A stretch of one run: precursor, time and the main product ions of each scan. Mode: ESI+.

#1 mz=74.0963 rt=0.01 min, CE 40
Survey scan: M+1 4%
74.0963 100
74.0598 1

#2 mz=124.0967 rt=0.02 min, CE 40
83.0603 100
107.0602 19
60.0238 14
96.0807 9

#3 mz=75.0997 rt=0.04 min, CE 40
75.0996 100

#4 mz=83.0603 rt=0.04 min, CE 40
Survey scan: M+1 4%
83.0602 100
55.0544 22

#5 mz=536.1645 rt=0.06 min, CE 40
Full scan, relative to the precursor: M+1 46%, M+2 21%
299.0610 100
167.0549 38
73.0466 35
149.0448 31
91.0572 30
344.9740 20
415.0344 17
281.0500 17
283.0286 15
225.0431 14

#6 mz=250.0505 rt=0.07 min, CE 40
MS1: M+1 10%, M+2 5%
250.0508 100
160.9667 35
162.0997 9
69.0423 4

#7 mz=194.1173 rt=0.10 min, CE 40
72.0807 100
123.0109 46
71.0729 18
147.0802 7
194.1174 4
70.0651 3
84.0807 3
59.0492 3
56.0497 3

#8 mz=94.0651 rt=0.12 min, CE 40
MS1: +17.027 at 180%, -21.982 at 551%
94.0650 100
66.0933 2

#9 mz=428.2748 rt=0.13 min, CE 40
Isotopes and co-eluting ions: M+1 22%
232.1957 100
163.6956 64
94.9160 55
51.0291 50
55.4449 47
50.5700 45

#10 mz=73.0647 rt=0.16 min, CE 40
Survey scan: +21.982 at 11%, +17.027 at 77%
73.0647 100
56.0497 79

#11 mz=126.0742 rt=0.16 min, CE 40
126.0747 100
85.0474 23
84.0443 15
108.0445 13
105.1093 4

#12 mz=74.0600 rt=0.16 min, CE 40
74.0963 100
74.0599 1

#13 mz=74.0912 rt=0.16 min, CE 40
74.0963 100
74.0600 1

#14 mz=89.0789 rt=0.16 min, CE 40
89.0789 100
72.0443 67
72.0805 11
61.0478 6
60.0442 5

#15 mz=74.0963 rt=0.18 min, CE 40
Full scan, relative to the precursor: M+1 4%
74.0963 100
74.0599 2

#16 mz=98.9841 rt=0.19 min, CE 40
98.9840 100
82.0285 7
72.0807 6
55.9186 4
81.0700 4

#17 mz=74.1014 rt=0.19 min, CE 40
74.0963 100
74.0600 2

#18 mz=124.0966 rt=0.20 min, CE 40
83.0603 100
107.0602 26
60.0767 8

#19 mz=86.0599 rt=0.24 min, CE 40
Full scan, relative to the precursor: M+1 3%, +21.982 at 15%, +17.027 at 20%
86.0599 100
69.0335 5

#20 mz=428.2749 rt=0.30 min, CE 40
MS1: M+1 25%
161.4058 100
347.5522 92
278.9135 89
69.1824 85
67.6838 85
121.6303 83

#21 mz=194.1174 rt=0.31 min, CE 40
72.0807 100
123.0108 44
71.0728 16
147.0809 7
194.1173 4
59.0492 4
84.0805 3
70.0650 3

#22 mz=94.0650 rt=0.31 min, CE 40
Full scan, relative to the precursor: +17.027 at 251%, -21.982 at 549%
94.0650 100
86.3665 2
84.3452 2

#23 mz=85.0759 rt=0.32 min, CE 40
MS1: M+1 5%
85.0759 100
68.0244 27
82.8755 24

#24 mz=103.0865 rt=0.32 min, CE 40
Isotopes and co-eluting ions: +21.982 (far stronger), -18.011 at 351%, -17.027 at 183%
59.0735 100

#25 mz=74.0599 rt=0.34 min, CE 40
74.0963 100
74.0598 1

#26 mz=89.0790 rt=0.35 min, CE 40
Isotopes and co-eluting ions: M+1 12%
89.0789 100
72.0443 60
72.0810 8
71.0685 8
68.9217 7

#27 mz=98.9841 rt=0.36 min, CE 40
98.9841 100
71.0490 9

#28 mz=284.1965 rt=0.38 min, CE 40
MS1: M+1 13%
239.1382 100
193.1322 37
73.9799 15

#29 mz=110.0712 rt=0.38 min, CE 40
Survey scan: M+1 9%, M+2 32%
110.0712 100
79.0166 37

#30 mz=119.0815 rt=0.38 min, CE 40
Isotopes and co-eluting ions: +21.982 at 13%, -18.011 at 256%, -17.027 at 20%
91.0541 100
59.0605 20
60.0762 15
58.0653 8

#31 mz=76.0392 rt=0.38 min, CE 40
59.0368 100
76.0393 59
68.2406 27

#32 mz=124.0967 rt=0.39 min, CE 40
83.0603 100
107.0603 26
60.0769 9
83.1011 9

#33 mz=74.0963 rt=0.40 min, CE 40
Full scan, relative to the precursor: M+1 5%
74.0963 100
74.0599 2

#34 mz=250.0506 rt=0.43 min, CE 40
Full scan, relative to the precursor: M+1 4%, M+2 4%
250.0507 100
160.9666 30
82.9630 4
87.8749 3

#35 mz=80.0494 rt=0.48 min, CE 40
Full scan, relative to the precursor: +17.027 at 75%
80.0493 100
72.4384 1

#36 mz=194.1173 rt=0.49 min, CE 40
72.0807 100
123.0109 45
71.0728 17
147.0803 8
194.1173 5
59.0492 4
70.0651 3
56.0495 3
84.0807 2

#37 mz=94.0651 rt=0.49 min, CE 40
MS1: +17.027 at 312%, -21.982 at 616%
94.0650 100
56.5969 2

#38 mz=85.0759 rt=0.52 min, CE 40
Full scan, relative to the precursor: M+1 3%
85.0760 100
57.0555 33

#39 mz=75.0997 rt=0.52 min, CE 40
75.0996 100
61.9697 1

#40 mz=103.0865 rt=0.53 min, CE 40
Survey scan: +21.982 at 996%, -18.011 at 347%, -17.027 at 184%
87.3042 100
66.7840 99

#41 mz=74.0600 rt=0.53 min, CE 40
74.0963 100
74.0598 1

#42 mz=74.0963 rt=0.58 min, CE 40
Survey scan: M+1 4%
74.0963 100
74.0599 2

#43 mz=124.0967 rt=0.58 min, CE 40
83.0602 100
107.0603 21
96.0804 10
64.0252 8

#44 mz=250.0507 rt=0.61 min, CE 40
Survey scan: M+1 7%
250.0506 100
160.9666 33
99.9761 4

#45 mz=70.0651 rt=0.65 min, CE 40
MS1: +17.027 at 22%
70.0651 100
68.0494 4

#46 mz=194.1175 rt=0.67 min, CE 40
72.0807 100
123.0109 44
71.0729 17
147.0802 8
59.0493 4
194.1173 4
70.0651 3
56.0497 3
84.0807 3

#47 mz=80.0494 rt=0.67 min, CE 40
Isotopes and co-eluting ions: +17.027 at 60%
80.0493 100
80.4756 1

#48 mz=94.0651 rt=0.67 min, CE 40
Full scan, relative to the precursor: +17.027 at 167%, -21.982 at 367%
94.0650 100
58.3268 2

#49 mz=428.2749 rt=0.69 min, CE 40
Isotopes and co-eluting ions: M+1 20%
265.9033 100
175.4250 90
67.5984 89
57.3070 83
50.1014 82

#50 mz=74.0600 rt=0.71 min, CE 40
74.0963 100
74.0601 2

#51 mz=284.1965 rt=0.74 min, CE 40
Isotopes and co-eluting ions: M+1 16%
239.1382 100
193.1337 36
56.0495 15

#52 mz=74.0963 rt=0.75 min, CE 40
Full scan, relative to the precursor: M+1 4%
74.0963 100
74.0600 1

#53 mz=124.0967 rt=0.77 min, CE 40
83.0603 100
107.0605 18
60.0739 10

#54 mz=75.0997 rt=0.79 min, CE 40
75.0996 100
57.7333 1
50.3682 1

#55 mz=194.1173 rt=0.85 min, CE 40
72.0807 100
123.0109 44
71.0729 18
147.0802 8
59.0494 5
194.1175 4
70.0650 3
56.0496 3
135.0441 2
84.0805 2

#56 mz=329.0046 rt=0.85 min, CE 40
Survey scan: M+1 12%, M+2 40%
98.9840 100
174.9919 11
252.9971 5
234.0469 4

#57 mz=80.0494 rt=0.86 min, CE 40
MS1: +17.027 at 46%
80.0494 100
53.0387 2

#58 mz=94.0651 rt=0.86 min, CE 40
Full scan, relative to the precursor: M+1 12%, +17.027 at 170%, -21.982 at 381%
94.0650 100
87.8059 2
61.3022 2
68.8273 2
50.0981 2
66.0856 2

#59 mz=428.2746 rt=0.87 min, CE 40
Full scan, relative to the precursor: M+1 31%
60.9426 100
195.3117 93
109.7970 88
111.5338 85
138.5873 84
290.1506 82
52.6133 81

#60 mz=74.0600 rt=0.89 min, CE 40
74.0963 100
74.0601 2

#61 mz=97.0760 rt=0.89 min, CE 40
97.0759 100
69.0697 7
55.0545 7
70.0653 7
79.0540 7

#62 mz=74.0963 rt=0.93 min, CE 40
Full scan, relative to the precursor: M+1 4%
74.0963 100
74.0601 2

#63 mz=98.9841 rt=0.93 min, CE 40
98.9840 100
82.0285 6
81.0698 5
71.0490 5

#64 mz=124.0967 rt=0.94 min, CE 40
83.0602 100
107.0604 26
60.0714 14

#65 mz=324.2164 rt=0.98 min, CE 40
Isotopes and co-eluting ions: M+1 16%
144.2422 100
298.3960 94
232.6737 90
54.3134 83
58.0335 82
149.4701 80

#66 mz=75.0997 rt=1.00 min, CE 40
75.0996 100
62.1638 1

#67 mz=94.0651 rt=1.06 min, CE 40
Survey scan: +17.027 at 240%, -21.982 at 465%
94.0650 100
61.7211 2
68.2875 2
50.9268 2

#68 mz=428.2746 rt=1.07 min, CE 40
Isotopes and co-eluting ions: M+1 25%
212.1161 100
231.7651 96
202.5463 90
180.8233 83

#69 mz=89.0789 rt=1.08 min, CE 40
89.0788 100
72.0443 77
72.0806 10
60.0444 6
82.0264 6

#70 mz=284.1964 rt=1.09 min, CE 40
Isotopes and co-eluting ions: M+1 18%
239.1383 100
193.1334 34
253.0365 22
73.0575 19

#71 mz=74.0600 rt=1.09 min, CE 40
74.0963 100
74.0597 3

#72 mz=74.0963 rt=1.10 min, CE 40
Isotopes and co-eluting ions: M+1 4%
74.0962 100
74.0599 2

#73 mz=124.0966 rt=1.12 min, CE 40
83.0601 100
107.0602 27
60.0723 9

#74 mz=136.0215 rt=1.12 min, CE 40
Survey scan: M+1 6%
136.0215 100
109.0105 1

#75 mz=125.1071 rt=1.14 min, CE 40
84.0443 100
125.1072 14

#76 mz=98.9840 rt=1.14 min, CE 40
98.9840 100
71.0491 7
76.9216 4
65.9580 4

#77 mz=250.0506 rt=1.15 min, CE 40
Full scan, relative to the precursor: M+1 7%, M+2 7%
250.0505 100
160.9669 37
162.0989 6
231.1186 3

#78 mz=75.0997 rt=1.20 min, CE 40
75.0996 100
58.0288 2
64.3544 1
63.7733 1

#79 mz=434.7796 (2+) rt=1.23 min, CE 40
434.7788 100
102.0912 62
202.1069 57
145.0492 33
123.1166 27
84.0806 27
81.0697 25
267.0407 15
379.1661 14
334.7277 10

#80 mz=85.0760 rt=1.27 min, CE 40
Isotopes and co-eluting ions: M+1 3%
85.0760 100
68.0244 38

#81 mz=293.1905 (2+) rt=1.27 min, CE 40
293.1898 100
193.1383 77
202.1073 74
102.0913 71
123.1168 47
145.0494 39
81.0697 26
84.0807 15
302.1962 14
143.0943 9

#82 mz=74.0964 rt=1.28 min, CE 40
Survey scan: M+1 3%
74.0963 100
74.0601 3

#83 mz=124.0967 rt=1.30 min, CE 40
83.0602 100
107.0604 19

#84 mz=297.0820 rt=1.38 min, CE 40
283.0300 100
266.9987 92
73.0467 48
281.0504 42
91.0573 30
225.0426 28
265.0198 16
256.2629 11
248.9886 10
209.0116 5

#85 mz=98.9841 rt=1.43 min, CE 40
98.9841 100
75.0312 2

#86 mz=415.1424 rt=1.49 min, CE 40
119.0854 100
91.0541 4

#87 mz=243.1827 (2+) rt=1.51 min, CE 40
102.0912 100
243.1828 91
123.1167 36
193.1384 32
302.1960 31
81.0698 19
202.1070 16
62.0600 10
345.2380 10
145.0495 9

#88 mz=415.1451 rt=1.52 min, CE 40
119.0854 100
91.0541 6

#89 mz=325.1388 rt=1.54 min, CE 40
284.2942 100
88.0755 7
159.0762 5
57.0700 4
102.0911 4

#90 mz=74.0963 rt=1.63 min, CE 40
74.0963 100
64.0543 1

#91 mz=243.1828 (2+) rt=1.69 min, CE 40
102.0912 100
243.1827 76
123.1167 32
302.1951 28
193.1385 27
81.0698 19
202.1074 11
62.0600 11
84.0807 10
345.2381 7

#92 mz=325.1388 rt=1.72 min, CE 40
284.2943 100
88.0755 6
57.0700 4
102.0912 3
159.0760 2

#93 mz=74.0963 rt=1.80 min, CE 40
74.0963 100
74.0601 3

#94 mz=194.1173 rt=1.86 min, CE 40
72.0807 100
123.0108 46
71.0729 18
147.0805 12
176.9711 10
194.1169 9
135.0441 8
158.9608 6
70.0651 4
59.0492 3

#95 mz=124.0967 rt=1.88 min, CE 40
83.0602 100
107.0602 25

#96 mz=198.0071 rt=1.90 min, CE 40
181.0259 100
115.9540 9
83.0491 6
133.9646 3
74.9274 3
151.0151 2

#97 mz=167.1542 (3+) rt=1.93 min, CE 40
167.1543 100
125.1072 34
122.0962 8
150.0549 8
139.1229 7
138.1148 6
124.1122 6
107.0854 6
149.0236 5
149.0964 5

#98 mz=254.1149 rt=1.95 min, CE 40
74.0964 100
236.9378 3

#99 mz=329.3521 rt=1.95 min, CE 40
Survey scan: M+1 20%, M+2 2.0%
98.9841 100
231.6101 21
127.7096 10
71.1282 10
203.6691 10

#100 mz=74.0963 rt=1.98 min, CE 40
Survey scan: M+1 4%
74.0963 100
74.0601 1

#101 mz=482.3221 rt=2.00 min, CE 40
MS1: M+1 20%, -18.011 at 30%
341.3035 100
330.0228 55
161.0946 48
66.8761 44

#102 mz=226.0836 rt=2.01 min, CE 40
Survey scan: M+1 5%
198.1118 100
226.0830 24
171.8714 15
182.0278 14

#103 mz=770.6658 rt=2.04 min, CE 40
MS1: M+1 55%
184.0730 100
74.0962 84
86.0963 66
629.5438 60
202.1916 35
66.0348 35

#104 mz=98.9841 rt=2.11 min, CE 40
98.9840 100
82.0287 7

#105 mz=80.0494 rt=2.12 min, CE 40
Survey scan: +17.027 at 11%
80.0494 100
53.0385 2

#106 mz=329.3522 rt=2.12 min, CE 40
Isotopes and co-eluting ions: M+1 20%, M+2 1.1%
98.9841 100
233.4422 11
174.9921 10
144.6458 10
88.6131 10
106.5592 10
90.8894 9

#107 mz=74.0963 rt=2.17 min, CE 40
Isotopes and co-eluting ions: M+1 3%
74.0963 100
74.0598 3

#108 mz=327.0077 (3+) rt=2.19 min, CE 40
98.9841 100
286.3004 46
127.1118 31
174.9915 28
285.2979 27
280.8116 15
250.9996 12
109.1010 8
303.8263 6
229.9393 6

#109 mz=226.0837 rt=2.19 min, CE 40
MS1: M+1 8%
198.1120 100
226.0842 67
79.9561 49
119.1301 43

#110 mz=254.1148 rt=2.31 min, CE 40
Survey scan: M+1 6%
74.0963 100
194.1374 3
171.8434 2
201.9968 2

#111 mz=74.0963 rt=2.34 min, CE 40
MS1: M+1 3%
74.0963 100
74.0599 4

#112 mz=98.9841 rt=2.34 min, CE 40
98.9840 100
72.0805 7
71.0490 7
82.0281 4
76.8872 3
70.8762 3

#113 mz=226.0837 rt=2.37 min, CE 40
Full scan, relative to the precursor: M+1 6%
226.0847 100
136.9662 82

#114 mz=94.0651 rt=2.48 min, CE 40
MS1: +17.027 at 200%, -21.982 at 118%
94.0651 100
68.9433 2
65.1459 1

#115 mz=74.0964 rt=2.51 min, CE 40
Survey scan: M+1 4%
74.0963 100
74.0600 7

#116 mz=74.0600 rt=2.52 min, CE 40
74.0600 100
56.0496 19

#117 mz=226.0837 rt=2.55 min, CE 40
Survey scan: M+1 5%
202.9875 100
91.0538 68
180.1751 58
102.0915 46
198.1125 45
83.0852 39
88.0760 38
57.0700 34

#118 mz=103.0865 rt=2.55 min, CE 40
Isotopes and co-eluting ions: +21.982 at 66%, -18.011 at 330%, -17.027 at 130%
103.0952 100
103.1314 58

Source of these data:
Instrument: Thermo Q Exactive HF-X Orbitrap
Method: data-dependent MS/MS, positive mode
Run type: pooled QC
Sample: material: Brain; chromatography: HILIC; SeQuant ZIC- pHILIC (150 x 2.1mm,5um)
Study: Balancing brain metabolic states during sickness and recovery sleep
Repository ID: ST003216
